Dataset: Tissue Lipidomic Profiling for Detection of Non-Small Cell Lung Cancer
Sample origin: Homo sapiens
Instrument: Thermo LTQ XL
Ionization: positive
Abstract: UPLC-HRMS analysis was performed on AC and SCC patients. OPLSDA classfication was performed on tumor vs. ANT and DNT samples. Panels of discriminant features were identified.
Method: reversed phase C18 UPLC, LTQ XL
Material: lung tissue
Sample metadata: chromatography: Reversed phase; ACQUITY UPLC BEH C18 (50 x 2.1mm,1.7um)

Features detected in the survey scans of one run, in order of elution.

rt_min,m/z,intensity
8.64,116.0706,4.9e3
8.64,282.2803,4.8e3
8.66,102.0912,2.5e4
8.66,810.6648,5.4e3
8.67,568.5679,5.6e4
8.67,118.0862,2.0e4
8.67,103.1117,1.4e4
8.67,816.5750,8.6e3
8.69,800.5606,1.9e4
8.69,171.1498,9.9e3
8.69,742.5970,7.3e3
8.69,864.5724,5.5e3
8.71,197.2505,1.9e4
8.71,860.6177,1.5e4
8.71,743.6055,1.3e4
8.71,1493.0754,6.3e3
8.71,328.2853,4.9e3
8.72,768.5594,3.1e4
8.72,338.3428,1.2e4
8.72,818.5692,8.2e3
8.74,882.5996,4.5e4
8.74,572.4900,2.3e4
8.74,603.5359,8.3e3
8.75,819.6102,2.9e4
8.77,839.5638,3.3e4
8.77,767.5658,3.1e4
8.77,888.6393,2.0e4
8.77,808.6413,1.1e4
8.77,770.5600,6.1e3
8.77,768.4839,5.0e3
8.79,769.5707,2.7e4
8.79,794.5562,1.7e4
8.79,768.5422,1.7e4
8.79,794.6680,1.4e4
8.79,790.5725,1.4e4
8.79,768.6463,1.3e4
8.79,769.5305,5.7e3
8.80,768.5293,1.2e4
8.80,768.5091,5.3e3
8.80,144.1022,4.7e3
8.82,795.5363,6.1e3
8.82,834.5265,6.1e3
8.82,315.1602,6.0e3
8.82,618.0473,5.9e3
8.83,827.6646,2.0e4
8.83,816.5889,1.7e4
8.83,793.5798,1.5e4
8.83,429.1996,8.2e3
8.83,192.1508,7.1e3
8.83,795.6771,6.6e3
8.83,965.6924,6.5e3
8.83,198.9055,5.4e3
8.83,812.5215,4.8e3
8.83,627.5124,4.8e3
8.83,701.4121,4.7e3
8.85,1457.0577,3.7e4
8.85,807.6382,2.2e4
8.85,1046.7965,1.5e4
8.85,742.6038,1.4e4
8.85,198.6548,9.2e3
8.85,795.5645,7.6e3
8.85,680.4450,7.6e3
8.85,791.5778,6.5e3
8.85,910.5762,4.8e3
8.85,742.6336,4.7e3
8.86,794.5830,3.1e4
8.86,709.5174,3.0e4
8.86,1431.0409,2.9e4
8.86,768.6288,2.4e4
8.86,1000.7906,2.1e4
8.86,1459.0641,1.8e4
8.86,794.5379,1.5e4
8.86,1405.0249,1.4e4
8.86,721.5103,1.2e4
8.86,794.6885,1.1e4
8.86,199.1045,1.0e4
8.86,734.5301,9.6e3
8.86,680.4232,8.9e3
8.86,768.6684,8.6e3
8.86,1370.9615,8.1e3
8.86,1434.0498,4.9e3
8.88,814.5621,4.2e4
8.88,794.5458,1.4e4
8.88,794.5284,1.1e4
8.88,742.6116,9.0e3
8.88,723.5322,5.1e3
8.90,794.6487,3.1e4
8.90,736.5457,1.7e4
8.90,768.6578,1.2e4
8.90,794.7178,7.0e3
8.90,170.1229,5.3e3
8.90,702.5908,5.1e3
8.90,1348.8867,5.1e3
8.91,1458.0607,4.4e4
8.91,764.5772,3.2e4
8.91,685.4373,2.1e4
8.91,118.0862,1.7e4
8.91,794.6588,1.7e4
8.91,794.6777,1.5e4
8.91,149.2174,1.4e4
8.91,1433.0463,1.4e4
8.91,794.6985,1.0e4
8.91,149.3287,8.9e3
8.91,116.1434,8.6e3
8.91,1371.9657,7.8e3
8.91,1047.7996,7.1e3
8.91,495.2435,6.2e3
8.91,664.4754,5.4e3
8.91,1398.9973,5.1e3
8.91,794.7442,4.8e3
8.93,792.5769,3.7e4
8.93,769.5624,3.0e4
8.93,745.5827,1.4e4
8.93,1406.0287,1.3e4
8.93,722.5290,1.2e4
8.93,710.5212,7.4e3
8.93,1447.0346,6.8e3
8.93,495.2364,6.4e3
8.93,735.5339,5.5e3
8.93,1460.0648,5.5e3
8.93,552.3194,5.0e3
8.93,804.5912,4.9e3
8.93,496.2333,4.8e3
8.94,680.5067,2.9e4
8.94,680.4648,2.7e4
8.94,680.4554,2.4e4
8.94,197.2529,2.2e4
8.94,815.5653,1.7e4
8.94,174.1606,1.6e4
8.94,1325.9023,1.3e4
8.94,1486.0525,1.3e4
8.94,681.4585,1.2e4
8.94,767.5815,1.1e4
8.94,1491.0661,1.0e4
8.94,737.5489,7.4e3
8.94,104.1069,7.4e3
8.94,706.5131,7.2e3
8.94,603.5063,6.4e3
8.94,496.2428,5.8e3
8.94,1347.8824,5.5e3
8.94,594.5833,5.4e3
8.96,552.3025,7.5e3
8.96,1488.0548,6.9e3
8.96,784.5614,5.9e3
8.96,788.5760,4.9e3
8.97,1492.1147,5.2e4
8.97,1388.9850,1.2e4
8.97,794.5627,7.9e3
8.97,794.5050,6.2e3
8.97,160.8974,5.5e3
8.99,724.4793,2.3e4
8.99,1466.1011,2.1e4
8.99,1436.0401,1.2e4
8.99,551.3100,1.2e4
8.99,724.4422,1.1e4
8.99,1473.0548,1.0e4
8.99,607.3800,9.6e3
8.99,1490.0642,9.6e3
9.00,161.0091,1.8e4
9.00,1487.0560,1.1e4
9.00,724.6101,1.0e4
9.00,1470.0848,7.8e3
9.00,751.5286,5.8e3
9.02,746.5118,3.1e4
9.02,724.5972,2.4e4
9.02,724.4577,1.5e4
9.02,199.1113,1.1e4
9.02,495.2279,1.1e4
9.02,810.5507,9.4e3
9.02,724.4135,9.2e3
9.02,704.5610,7.6e3
9.02,551.3002,6.1e3
9.02,1483.0984,4.9e3
9.04,747.6019,1.8e4
9.04,724.6579,9.9e3
9.04,724.3973,7.8e3
9.04,814.6138,7.4e3
9.04,1413.0010,5.1e3
9.05,799.6063,5.0e4
9.05,1386.9786,2.9e4
9.05,197.2505,2.3e4
9.05,273.5057,1.3e4
9.05,429.2089,9.7e3
9.05,738.5465,7.0e3
9.05,241.4296,6.3e3
9.05,618.0585,5.3e3
9.07,792.5562,3.5e4
9.07,1466.0621,2.6e4
9.07,860.6179,1.7e4
9.07,199.1082,1.6e4
9.07,181.1350,1.4e4
9.07,1497.0490,7.9e3
9.07,1470.0347,7.8e3
9.07,502.2933,7.0e3
9.07,835.6489,6.2e3
9.07,725.6062,5.8e3
9.07,788.9930,5.3e3
9.07,1482.0930,4.6e3
9.08,810.5772,2.3e4
9.08,834.5759,1.4e4
9.08,772.5661,1.4e4
9.08,750.5234,1.3e4
9.08,429.2036,1.0e4
9.08,965.7046,7.8e3
9.08,772.6335,7.4e3
9.08,835.6424,6.7e3
9.08,618.0505,6.5e3
9.08,1442.0976,6.4e3
9.08,826.5615,6.3e3
9.08,181.3857,6.3e3
9.08,856.5838,5.4e3
9.10,724.4703,2.1e4
9.10,724.5899,2.0e4
9.10,800.6093,1.1e4
9.10,772.5203,7.1e3
9.10,1448.1343,7.0e3
9.10,773.5558,5.0e3
9.11,724.5719,3.9e4
9.11,725.5747,1.6e4
9.11,724.4467,1.3e4
9.11,161.1203,9.8e3
9.11,846.6381,6.4e3
9.11,724.3479,5.7e3
9.11,202.6535,5.0e3
9.13,810.6390,1.8e4
9.13,834.6396,1.2e4
9.13,706.5213,9.5e3
9.13,724.4211,7.5e3
9.13,582.5107,6.9e3
9.13,810.6643,5.6e3
9.13,834.6794,5.5e3
9.13,812.5035,5.0e3
9.14,658.5427,4.9e4
9.14,1492.0775,3.2e4
9.14,197.2564,2.0e4
9.14,724.6300,1.6e4
9.14,724.4325,1.5e4
9.14,273.5057,1.2e4
9.14,840.4978,9.7e3
9.14,724.6387,9.5e3
9.14,832.5847,6.9e3
9.14,750.6404,6.7e3
9.16,163.7884,2.4e4
9.16,197.2528,2.1e4
9.16,780.5915,2.0e4
9.16,822.6288,1.9e4
9.16,163.8998,1.6e4
9.16,199.1124,1.4e4
9.16,724.6214,1.4e4
9.16,728.5409,1.2e4
9.16,783.6387,9.6e3
9.16,811.5837,9.4e3
9.16,771.5672,6.4e3
9.16,724.6997,6.2e3
9.16,1398.0372,5.2e3
9.17,674.5142,2.3e4
9.17,726.5153,7.0e3
9.17,726.5054,5.5e3
9.19,724.4467,1.1e4
9.19,762.6023,8.5e3
9.21,1468.1141,3.2e4
9.21,724.6135,1.2e4
9.21,199.1056,9.7e3
9.21,750.5993,8.3e3
9.21,750.4986,8.0e3
9.21,1480.0707,6.7e3
9.21,750.4866,6.3e3
9.21,724.3816,6.3e3
9.21,1484.1082,6.3e3
9.21,866.5141,5.3e3
9.22,770.5628,1.3e4
9.22,187.6389,5.5e3
9.22,1458.0959,5.4e3
9.24,704.5249,1.3e4
9.24,811.5682,5.2e3
9.25,1469.1178,2.6e4
9.25,750.5796,2.0e4
9.25,751.5725,1.3e4
9.25,750.5888,1.3e4
9.25,1479.0627,1.2e4
9.25,788.5690,5.5e3
9.25,811.6442,5.3e3
9.27,750.5128,1.9e4
9.27,772.5296,1.2e4
9.27,744.6164,1.2e4
9.27,744.5589,1.1e4
9.27,780.5548,9.2e3
9.27,684.5587,6.9e3
9.28,908.6150,3.0e4
9.28,1494.1286,2.8e4
9.28,930.6083,1.0e4
9.28,199.1084,9.8e3
9.28,806.6075,6.8e3
9.28,750.6212,6.0e3
9.28,810.6548,4.8e3
9.30,392.2887,7.2e3
9.30,912.6495,5.5e3
9.32,608.5261,1.7e4
9.32,810.5240,4.8e3
9.32,771.5909,4.6e3
9.33,770.5750,9.0e3
9.33,744.5655,8.2e3
9.33,632.5267,4.7e3
9.35,177.0344,2.5e4
9.35,100.7361,1.8e4
9.35,251.1446,5.6e3
9.35,770.6488,5.4e3
9.35,100.8475,5.0e3
9.37,391.2854,4.2e4
9.37,118.0863,2.7e4
9.37,338.3429,1.4e4
9.37,104.0705,1.3e4
9.37,171.1497,1.3e4
9.37,332.1868,9.5e3
9.37,132.1020,8.8e3
9.37,123.0553,7.2e3
9.38,668.6200,1.1e4
9.38,706.5782,5.1e3
9.38,1288.0580,5.0e3
9.38,911.5631,4.7e3
9.40,122.0964,4.8e3
9.42,228.1505,1.5e4
9.42,538.5546,8.5e3
9.42,998.2907,7.7e3
9.42,538.5652,7.6e3
9.42,228.1966,4.9e3
9.44,237.0924,4.6e4
9.44,279.1604,4.4e4
9.44,174.1606,1.8e4
9.44,840.5771,1.1e4
9.44,116.1433,1.0e4
9.44,184.0740,9.8e3
9.44,921.8603,9.3e3
9.44,539.5422,7.0e3
9.44,576.4760,6.7e3
9.44,539.5030,5.2e3
9.45,119.5616,2.2e4
9.45,119.6730,1.2e4
9.45,583.5784,1.1e4
9.45,794.5706,1.1e4
9.45,311.0145,9.5e3
9.45,918.6078,6.8e3
9.45,747.5377,6.3e3
9.45,1000.2887,6.0e3
9.45,144.1020,4.9e3
9.47,802.5748,8.8e3
9.47,1478.0914,4.7e3
9.49,753.5637,4.4e4
9.49,762.5440,3.3e4
9.49,782.6072,7.6e3
9.50,839.5635,1.4e4
9.50,746.5341,1.4e4
9.50,104.1069,7.9e3
9.52,734.5226,2.3e4
9.52,750.6012,9.3e3
9.52,735.3386,5.6e3
9.53,1272.0847,2.6e4
9.53,796.6231,2.0e4
9.53,744.6082,1.1e4
9.53,846.6384,6.8e3
9.55,838.5604,3.4e4
9.55,1484.1072,2.3e4
9.55,1458.0919,1.7e4
9.55,1294.0690,1.7e4
9.55,754.5659,9.8e3
9.55,779.5797,5.6e3
9.55,845.6754,5.4e3
9.55,1400.0497,5.3e3
9.55,629.5221,4.7e3
9.56,780.5916,3.6e4
9.56,850.5394,1.2e4
9.56,735.3993,9.6e3
9.56,1478.1544,8.7e3
9.58,735.4690,1.8e4
9.58,734.2701,1.4e4
9.58,736.8931,1.3e4
9.58,734.2821,1.2e4
9.58,735.2867,1.1e4
9.58,734.9392,7.2e3
9.58,184.1468,6.4e3
9.60,163.3522,3.7e4
9.60,734.4869,3.4e4
9.60,734.3694,2.7e4
9.60,735.5115,2.7e4
9.60,183.7708,2.1e4
9.60,735.0168,1.3e4
9.60,735.1443,1.2e4
9.60,1137.3385,1.2e4
9.60,737.1810,7.5e3
9.60,735.1642,7.2e3
9.60,197.3318,6.4e3
9.60,740.1694,4.7e3
9.61,197.2503,3.5e4
9.61,760.5502,3.1e4
9.61,734.4259,3.0e4
9.61,745.5607,2.4e4
9.61,734.8492,1.7e4
9.61,734.3143,1.5e4
9.61,1112.8480,1.2e4
9.61,734.2257,1.2e4
